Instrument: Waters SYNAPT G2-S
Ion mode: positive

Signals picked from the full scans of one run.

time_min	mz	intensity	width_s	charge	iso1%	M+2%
17.91	149.0825	3.7e2	81	-	-	-
17.97	207.1853	6.3e2	25	-	-	-
17.97	829.6604	5.9e2	65	-	-	-
17.97	298.0466	5.6e2	74	-	-	-
17.97	165.1390	5.6e2	90	-	-	-
17.97	166.1084	5.0e2	65	-	-	-
17.97	253.1427	4.6e2	60	-	-	-
17.97	208.0336	3.9e2	69	-	-	-
17.97	827.6501	3.5e2	49	-	-	-
17.97	117.0916	3.3e2	32	-	-	-
18.05	322.2125	7.1e2	90	-	-	-
18.05	836.7581	7.0e2	45	-	-	-
18.05	520.1370	6.6e2	235	-	-	-
18.05	608.3840	6.4e2	166	-	-	-
18.05	499.1517	6.1e2	174	-	-	-
18.05	711.2114	5.5e2	117	-	-	-
18.05	222.0852	4.1e2	37	-	-	-
18.05	728.5791	3.7e2	49	-	-	-
18.05	764.2304	3.5e2	33	-	-	-
18.05	221.1364	3.2e2	49	-	-	-
18.11	726.2243	8.7e2	28	-	-	-
18.11	399.2495	8.5e2	187	-	-	-
18.11	376.3561	4.9e2	182	-	-	-
18.11	816.6408	4.4e2	37	-	-	-
18.11	151.1225	4.0e2	82	-	-	-
18.11	282.9933	3.7e2	36	-	-	-
18.17	371.2265	9.8e2	176	-	-	-
18.17	665.4586	4.9e2	81	-	-	-
18.17	251.1773	4.3e2	49	-	-	-
18.17	680.4774	3.2e2	45	-	-	-
18.17	283.2632	3.0e2	37	-	-	-
18.17	191.1190	2.6e2	25	-	-	-
18.17	187.1267	2.5e2	36	-	-	-
18.25	178.1227	7.5e2	170	-	-	-
18.25	810.7366	6.5e2	82	-	-	-
18.25	821.7343	6.1e2	142	-	-	-
18.25	173.0788	5.5e2	117	-	-	-
18.25	496.4224	4.2e2	36	-	-	-
18.25	787.6080	4.0e2	36	-	-	-
18.25	235.1810	4.0e2	57	-	-	-
